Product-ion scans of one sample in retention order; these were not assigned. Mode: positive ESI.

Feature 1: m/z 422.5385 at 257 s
m/z,I(rel)
130.9996,100
149.0101,63
98.9733,15
112.9897,15
393.9701,14
413.9768,13
167.0212,10
415.9717,8
331.9542,7
58.9619,6
132.0053,6
373.9597,6
290.9334,5
289.9508,4
119.0014,4
351.9512,4
164.9588,4
269.9318,4
292.9175,4
298.9848,4

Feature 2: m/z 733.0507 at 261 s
m/z,I(rel)
644.0123,100
622.0286,43
131.0000,31
377.0182,19
149.0104,17
115.0325,8
623.0257,7
386.0221,7
645.0156,7
602.0181,5
150.9976,4

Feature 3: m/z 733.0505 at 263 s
m/z,I(rel)
644.0085,100
622.0298,61
377.0159,29
131.0004,25
149.0111,16
115.0349,14
623.0337,14
645.0106,8
602.0212,6
151.0069,6

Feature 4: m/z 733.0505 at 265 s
m/z,I(rel)
644.0115,100
622.0280,62
377.0158,31
130.9995,21
149.0095,14
115.0346,12
623.0322,11
645.0119,10
602.0242,9
132.0048,5
641.0028,5

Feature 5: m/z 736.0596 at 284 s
m/z,I(rel)
644.0120,100
622.0290,32
131.0004,14
645.0096,12
377.0158,11
115.0352,9
623.0356,6
149.0111,6
602.0240,5

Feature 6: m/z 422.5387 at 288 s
m/z,I(rel)
130.9997,100
149.0099,59
112.9915,16
393.9672,12
413.9827,11
98.9735,10
331.9523,8
167.0225,8
100.9913,8
377.0198,8
118.9999,7
415.9753,6
247.9320,6
120.9745,5
351.9583,5
125.9878,5
391.9704,5
291.9350,4

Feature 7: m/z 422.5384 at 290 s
m/z,I(rel)
131.0000,100
149.0112,50
112.9894,15
393.9723,8
98.9745,6
167.0199,6
331.9539,6
100.9906,5
223.0495,5
274.9283,5
415.9834,4
307.9915,4
353.9589,4
102.9662,4
288.9859,4
132.0018,4
82.9800,4
290.9249,4

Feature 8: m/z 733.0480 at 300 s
m/z,I(rel)
644.0110,100
622.0301,33
377.0119,15
645.0164,13
131.0005,11
149.0107,9
623.0335,9
115.0351,8
602.0215,7
151.0110,5

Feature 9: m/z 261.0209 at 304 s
m/z,I(rel)
130.9998,100
149.0106,60
167.0204,13
112.9893,11
166.9757,8
98.9738,8
184.9869,7
132.0040,5
100.9895,4
168.9755,4
116.9846,3
223.0502,3
82.9793,2
119.0014,2
134.9936,2
151.0072,2
153.0055,2
56.9657,2
132.9962,2
186.9827,2
86.9746,2
150.0138,1
168.0261,1
74.9300,1
225.0544,1

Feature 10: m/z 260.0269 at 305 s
m/z,I(rel)
130.9999,100
149.0101,54
167.0208,13
166.9761,9
184.9877,7
112.9900,6
132.0036,4
98.9750,3
223.0503,3
150.0142,3
100.9891,3
168.9745,3
186.9843,2
82.9802,2
151.0068,2
134.9980,1
116.9831,1
202.9925,1

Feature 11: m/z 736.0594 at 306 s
m/z,I(rel)
644.0112,100
622.0314,22
645.0110,16
130.9991,12
377.0127,11
149.0088,8
115.0372,5
151.0080,5
623.0355,5
223.0509,3

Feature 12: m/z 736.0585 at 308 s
m/z,I(rel)
644.0118,100
622.0270,36
131.0005,18
645.0149,17
377.0162,14
149.0106,11
115.0365,9
602.0318,6
151.0077,5
623.0403,4

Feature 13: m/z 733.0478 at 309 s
m/z,I(rel)
644.0106,100
622.0301,37
377.0147,21
131.0010,17
115.0367,10
623.0251,9
149.0104,9
645.0148,9
169.0173,6
602.0246,5

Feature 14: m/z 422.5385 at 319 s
m/z,I(rel)
130.9990,100
149.0098,54
112.9879,15
167.0205,11
331.9496,9
393.9730,9
98.9733,9
321.1328,8
339.1438,8
413.9747,7
100.9906,6
351.9600,5
351.1427,4
132.0041,4
134.9921,4
297.9897,4
369.1615,4
303.1229,4

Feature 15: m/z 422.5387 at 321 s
m/z,I(rel)
130.9996,100
149.0107,53
112.9896,11
167.0207,10
393.9732,8
98.9743,7
415.9687,6
331.9521,5
151.0060,5
289.9424,5
56.9653,4
116.9824,4
413.9827,4
292.9400,4
297.9849,4
204.9715,4
321.1319,4
352.9352,4
269.9397,4
351.9638,4

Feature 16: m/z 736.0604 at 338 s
m/z,I(rel)
644.0107,100
622.0288,33
377.0161,23
645.0107,22
131.0016,17
149.0114,8
115.0330,5
602.0251,5
646.0248,4

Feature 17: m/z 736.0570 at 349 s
m/z,I(rel)
644.0073,100
622.0302,22
130.9992,15
645.0131,15
149.0101,15
115.0350,11
151.0070,8
377.0111,5

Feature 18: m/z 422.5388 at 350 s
m/z,I(rel)
131.0000,100
149.0096,47
112.9899,15
393.9675,15
167.0208,9
98.9750,8
290.9237,6
58.9634,5
86.9745,4
289.9401,4
377.0164,4
373.9680,4
331.9531,4
391.9756,4

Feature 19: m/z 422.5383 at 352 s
m/z,I(rel)
131.0002,100
149.0109,46
112.9891,17
393.9731,13
132.0036,9
167.0221,8
415.9688,7
100.9890,6
290.9891,5
297.9900,5
98.9757,5
351.9520,4

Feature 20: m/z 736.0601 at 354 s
m/z,I(rel)
644.0100,100
622.0267,23
645.0093,11
115.0355,9
377.0170,8
130.9997,7
184.0714,5
151.0076,5
149.0051,4

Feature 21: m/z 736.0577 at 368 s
m/z,I(rel)
644.0109,100
622.0257,24
115.0356,22
645.0120,18
130.9996,10
184.0719,5
377.0158,5
185.0710,5

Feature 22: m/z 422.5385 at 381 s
m/z,I(rel)
130.9991,100
149.0102,50
112.9895,23
413.9709,18
98.9747,16
393.9709,14
287.9486,11
167.0196,9
291.9457,8
415.9837,7
248.9132,7
391.9736,7

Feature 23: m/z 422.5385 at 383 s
m/z,I(rel)
131.0002,100
149.0103,59
393.9689,16
167.0210,12
112.9885,8
58.9618,8
98.9744,7
413.9736,7
274.9338,6
289.9383,6
309.9495,6
331.9507,6

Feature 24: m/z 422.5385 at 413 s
m/z,I(rel)
131.0006,100
149.0106,53
112.9893,18
393.9679,9
98.9736,8
132.0053,7
274.9305,6
413.9789,6
297.9891,6

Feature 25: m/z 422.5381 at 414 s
m/z,I(rel)
130.9994,100
149.0107,68
112.9900,13
58.9618,9
377.0113,8
297.9942,7
298.9847,7
167.0193,7
393.9694,7

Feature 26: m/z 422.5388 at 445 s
m/z,I(rel)
130.9990,100
149.0121,62
377.0128,16
112.9887,16
331.9507,15
98.9727,14
415.9715,13

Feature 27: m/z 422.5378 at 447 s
m/z,I(rel)
130.9998,100
149.0121,98
112.9905,52
167.0192,20

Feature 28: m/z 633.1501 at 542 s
m/z,I(rel)
633.1498,100
357.0677,21
223.0613,11
355.0717,10
356.0689,8
301.0573,7
358.0645,6
287.0058,6
225.0608,5
373.0992,5
285.0066,5
224.0625,5
286.0043,4
300.0605,4
227.0403,4
299.0612,3
268.9944,3
283.0487,3
226.0415,3
281.0511,3
149.0435,3
371.0961,3
302.0597,3
361.0289,3
375.0901,3
343.0103,3
266.9995,3
359.0654,2
431.0829,2
73.0463,2
374.0945,2

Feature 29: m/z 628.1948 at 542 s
m/z,I(rel)
355.0675,100
223.0626,55
356.0694,43
299.0601,41
285.0080,31
281.0485,27
371.0998,25
357.0657,22
225.0436,18
359.0276,16
266.9987,15
341.0182,11
372.1031,10
282.0497,8
429.0876,8
149.0438,8
430.0934,7
207.0307,7
300.0613,7
73.0452,7
301.0562,7
287.0058,7
297.0828,6
224.0607,6
286.0071,6
268.9966,5
360.0255,5
373.0942,5
625.0347,4
284.8106,3
91.0561,3
358.0677,3
303.0207,3
342.0159,3
267.9937,3
167.0522,3

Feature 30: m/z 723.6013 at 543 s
m/z,I(rel)
723.6014,100
184.0707,2

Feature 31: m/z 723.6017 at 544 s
m/z,I(rel)
723.6014,100
184.0718,4
549.4861,1

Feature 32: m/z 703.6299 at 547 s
m/z,I(rel)
703.6334,100
384.3257,82
184.0724,41
401.3523,40
385.3269,28
665.6035,24
666.6016,19
402.3572,12
418.3504,6
667.6121,5

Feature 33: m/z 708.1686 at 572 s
m/z,I(rel)
708.1693,100
184.0706,13
356.0706,9
357.0692,8
301.0557,8
381.3823,7
409.4126,7
673.6619,7
358.0629,6
225.0596,5
674.6716,5
355.0697,4
361.0266,4
299.0598,4
371.0997,4
343.0137,3

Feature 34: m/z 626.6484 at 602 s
m/z,I(rel)
623.0330,100
624.0334,76
190.8976,14
541.0089,13
625.0356,8
542.0182,6
559.0255,6
478.9865,6
477.9909,5
622.0295,5
284.8139,4

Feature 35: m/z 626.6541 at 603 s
m/z,I(rel)
623.0327,100
624.0339,71
541.0045,14
190.8989,11
542.0062,10
625.0313,9
622.0292,7
478.9878,6
393.9727,4
477.0006,3
351.9626,3

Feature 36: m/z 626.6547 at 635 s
m/z,I(rel)
623.0331,100
624.0314,60
190.9016,31
541.0128,17
625.0402,12
208.9125,7
540.0120,7
559.0159,7
476.9881,7
478.9913,6
622.0257,5

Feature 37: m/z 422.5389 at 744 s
m/z,I(rel)
130.9990,100
149.0088,53
112.9897,16
167.0184,13
415.9752,10
269.9357,10
282.9174,9
393.9670,8
331.9529,8
120.9811,7
320.8919,7
98.9706,7
289.9426,7

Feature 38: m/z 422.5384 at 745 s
m/z,I(rel)
130.9990,100
149.0096,69
112.9915,28
291.9335,21
164.9805,14
98.9738,13
331.9547,13
413.9753,12
393.9743,12
373.9657,12
167.0180,11
219.8757,11
351.9590,10
58.9613,9

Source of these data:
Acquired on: maXis
Study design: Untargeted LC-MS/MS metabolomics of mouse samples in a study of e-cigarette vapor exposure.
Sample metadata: run type: blank; method: C18 reversed-phase UHPLC, positive mode, maXis Impact
Study: SEED - - E-cig
Accession: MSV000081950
